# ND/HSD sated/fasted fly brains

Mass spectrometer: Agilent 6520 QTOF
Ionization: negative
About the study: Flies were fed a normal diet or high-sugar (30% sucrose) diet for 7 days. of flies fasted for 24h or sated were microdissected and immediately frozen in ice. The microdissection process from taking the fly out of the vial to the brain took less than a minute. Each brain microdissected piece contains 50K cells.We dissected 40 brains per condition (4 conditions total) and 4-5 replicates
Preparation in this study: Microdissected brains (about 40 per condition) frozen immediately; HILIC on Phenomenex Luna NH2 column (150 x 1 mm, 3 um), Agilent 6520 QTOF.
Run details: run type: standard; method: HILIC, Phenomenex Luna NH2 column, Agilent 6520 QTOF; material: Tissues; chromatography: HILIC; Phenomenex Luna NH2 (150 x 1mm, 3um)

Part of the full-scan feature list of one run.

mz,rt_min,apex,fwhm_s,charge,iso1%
440.885,23.10,4.1e3,10,-,-
338.989,23.15,7.2e4,15,1,8
398.955,23.15,1.7e4,13,1,11
360.970,23.15,7.6e3,14,-,-
536.897,23.15,4.7e3,14,1,24
476.927,23.15,2.7e3,15,-,-
376.944,23.17,5.9e3,15,1,10
345.007,23.17,4.0e3,17,-,-
362.935,23.17,2.3e3,13,-,-
502.927,23.17,2.1e3,15,-,-
458.922,23.18,9.5e3,14,1,20
424.952,23.18,2.1e3,13,-,-
210.917,23.20,2.7e3,36,-,-
312.900,23.33,3.2e3,83,-,-
286.912,23.42,3.2e3,29,-,-
192.904,23.45,2.0e3,60,-,-
208.935,23.48,2.4e3,48,-,-
270.880,23.58,2.1e3,14,-,-
552.819,23.63,2.2e3,62,-,-
536.807,23.65,2.3e3,64,1,36
424.561,23.67,4.1e3,16,2,35
210.918,23.67,2.8e3,58,-,-
535.809,23.68,2.9e3,61,-,-
520.847,23.73,2.5e3,29,-,-
395.549,23.73,2.3e3,25,-,-
291.084,23.80,4.3e3,44,-,-
598.973,23.83,2.9e3,16,1,61
701.944,23.85,2.5e3,14,1,31
270.879,23.85,1.9e3,15,-,-
675.947,23.87,2.8e3,19,1,37
579.958,23.87,2.0e3,17,-,-
519.993,23.88,3.3e4,15,1,21
597.971,23.88,1.3e4,16,-,-
579.962,23.88,2.1e3,12,-,-
442.017,23.90,2.2e5,18,1,13
463.999,23.90,1.0e4,18,1,15
479.971,23.90,9.5e3,19,1,17
623.967,23.90,2.6e3,17,-,-
388.546,23.92,4.1e3,21,2,31
501.980,23.93,4.7e3,14,-,-
362.050,23.93,3.6e3,17,1,21
545.990,23.93,2.1e3,17,-,-
406.533,23.93,2.0e3,23,-,-
387.551,23.95,2.0e4,20,2,32
776.107,23.95,1.0e4,20,1,33
158.926,23.95,2.8e3,25,-,-
541.991,23.98,2.6e3,12,1,27
834.065,24.00,4.5e3,17,-,-
868.057,24.00,2.2e3,20,1,37
511.516,24.02,1.4e4,19,2,47
415.048,24.02,5.3e3,18,1,15
336.029,24.02,3.3e3,19,-,-
423.533,24.02,2.9e3,19,-,-
461.055,24.02,2.8e3,15,-,-
346.055,24.02,2.5e3,17,-,-
524.516,24.02,2.2e3,16,-,-
398.542,24.02,2.0e3,23,-,-
503.510,24.02,1.9e3,20,-,-
211.001,24.02,1.9e3,22,-,-
433.540,24.03,2.2e4,18,2,38
846.072,24.03,1.1e4,18,1,37
502.513,24.03,5.8e3,17,2,49
728.151,24.03,5.2e3,16,-,-
550.505,24.03,3.8e3,17,2,52
399.099,24.03,3.2e3,17,1,18
272.955,24.03,2.6e3,17,-,-
808.119,24.05,3.3e5,16,1,28
403.556,24.05,3.3e5,16,2,29
832.065,24.05,2.6e4,17,1,34
850.074,24.05,2.0e4,18,1,35
422.533,24.05,1.4e4,16,2,32
472.528,24.05,1.3e4,18,2,47
520.522,24.05,5.7e3,17,1,39
529.527,24.05,5.1e3,17,2,45
408.023,24.05,3.2e3,16,-,-
481.532,24.05,2.6e3,19,2,51
381.087,24.05,2.2e3,14,-,-
414.547,24.07,1.8e4,17,1,13
830.099,24.07,1.6e4,18,1,30
910.041,24.07,7.2e3,17,1,38
490.537,24.07,6.1e3,18,2,43
407.548,24.07,5.8e3,16,1,15
673.062,24.07,4.3e3,16,1,23
541.502,24.07,3.5e3,19,1,45
453.536,24.07,2.6e3,18,-,-
1006.028,24.07,2.1e3,16,1,54
827.094,24.07,2.0e3,17,2,53
134.048,24.08,1.1e4,17,1,10
928.052,24.08,8.4e3,17,1,40
501.526,24.10,2.4e3,19,-,-
509.517,24.12,2.0e3,19,2,54
501.531,24.13,2.4e3,22,-,-
744.083,24.17,7.6e3,25,1,27
371.539,24.18,7.3e3,11,2,33
517.852,24.18,3.6e3,264,-,-
767.109,24.18,2.1e3,30,1,52
192.904,24.20,1.9e3,59,-,-
500.840,24.22,4.0e3,253,-,-
578.816,24.23,6.6e3,284,1,47
766.106,24.23,6.5e3,30,-,-
234.920,24.23,4.5e3,79,-,-
257.925,24.23,2.6e3,267,-,-
132.936,24.23,2.2e3,54,-,-
760.767,24.23,1.9e3,88,1,57
518.849,24.25,7.4e3,315,-,-
577.819,24.25,3.6e3,86,-,-
638.783,24.25,2.5e3,258,-,-
259.921,24.25,2.1e3,97,-,-
380.906,24.25,2.0e3,63,-,-
173.958,24.27,7.9e3,152,-,-
270.884,24.27,2.4e3,14,-,-
415.877,24.27,2.3e3,19,-,-
338.985,24.28,2.1e3,14,-,-
258.921,24.30,9.9e3,154,-,-
318.887,24.30,2.3e3,21,1,33
122.033,24.30,1.9e3,47,-,-
210.919,24.32,3.2e3,93,-,-
382.550,24.35,9.5e3,38,-,-
312.900,24.42,3.5e3,38,1,21
165.021,24.43,1.4e4,7,-,-
184.986,24.43,7.4e3,13,-,-
208.935,24.63,2.5e3,113,-,-
270.882,24.70,2.6e3,75,-,-
259.921,24.73,2.0e3,32,-,-
318.889,24.78,2.2e3,96,-,-
259.922,24.83,2.2e3,104,-,-
208.936,25.37,2.1e3,12,-,-
270.880,25.72,2.3e3,65,1,23
155.947,25.75,6.0e3,143,-,-
210.919,25.75,2.9e3,29,-,-
286.912,25.75,2.7e3,115,-,-
439.878,25.75,2.5e3,13,-,-
594.777,25.75,2.0e3,71,-,-
656.793,26.12,3.1e3,259,-,-
415.874,26.13,2.0e3,140,-,-
448.004,26.20,4.2e3,20,1,23
519.849,26.20,3.2e3,205,-,-
583.965,26.22,3.1e3,15,-,-
682.791,26.22,2.3e3,69,-,-
408.011,26.22,2.1e3,16,-,-
505.988,26.25,1.2e5,16,1,14
547.944,26.25,1.0e4,15,1,20
527.970,26.25,9.7e3,18,1,16
565.951,26.25,9.5e3,15,1,20
661.943,26.25,4.6e3,14,1,28
158.926,26.25,1.9e3,21,-,-
426.022,26.27,2.5e4,19,1,14
543.943,26.27,1.3e4,18,-,-
291.084,26.27,4.1e3,33,-,-
234.921,26.27,4.1e3,60,-,-
643.930,26.27,3.8e3,14,-,-
346.055,26.27,1.9e3,24,-,-
210.917,26.33,2.3e3,15,-,-
413.869,26.38,1.9e3,8,-,-
257.923,26.52,2.7e3,9,-,-
270.882,26.53,2.4e3,43,-,-
234.922,26.87,3.8e3,94,-,-
173.958,26.88,7.9e3,129,-,-
594.776,26.88,2.3e3,165,-,-
380.906,26.88,2.2e3,138,-,-
172.958,26.92,7.4e4,338,-,-
474.842,26.92,2.0e4,365,1,38
165.020,26.92,1.6e4,111,1,12
535.809,26.92,3.4e3,322,-,-
552.819,26.92,2.7e3,291,1,56
154.948,26.93,4.9e4,332,-,-
258.922,26.93,1.1e4,213,1,21
337.899,26.93,9.1e3,292,-,-
233.925,26.93,4.1e3,329,-,-
210.920,26.93,3.3e3,34,-,-
194.939,26.93,2.9e3,319,-,-
257.926,26.93,2.7e3,61,-,-
136.937,26.95,1.2e4,349,-,-
534.809,26.97,7.4e3,354,-,-
207.070,26.97,4.6e3,124,-,-
312.903,26.97,3.2e3,249,1,25
430.835,26.98,2.8e3,131,-,-
214.914,27.00,2.2e3,112,-,-
439.876,27.02,2.8e3,156,-,-
311.904,27.02,2.4e3,62,-,-
232.925,27.05,2.2e4,355,-,-
440.873,27.05,6.0e3,256,-,-
414.874,27.07,6.6e3,283,-,-
395.869,27.10,6.0e3,355,-,-
370.869,27.10,6.0e3,163,-,-
473.846,27.10,4.8e3,360,-,-
292.892,27.12,2.1e4,208,1,21
225.011,27.12,6.8e3,11,2,24
318.889,27.12,3.0e3,113,-,-
458.830,27.12,2.1e3,335,-,-
416.873,27.12,2.0e3,71,-,-
622.822,27.12,1.9e3,48,-,-
336.899,27.13,3.8e4,295,-,-
396.865,27.13,2.6e4,355,1,30
335.902,27.13,9.8e3,252,-,-
310.902,27.13,9.5e3,126,-,-
352.858,27.13,5.7e3,161,1,29
415.875,27.13,2.3e3,58,-,-
338.897,27.15,7.5e3,271,-,-
412.825,27.15,5.4e3,304,-,-
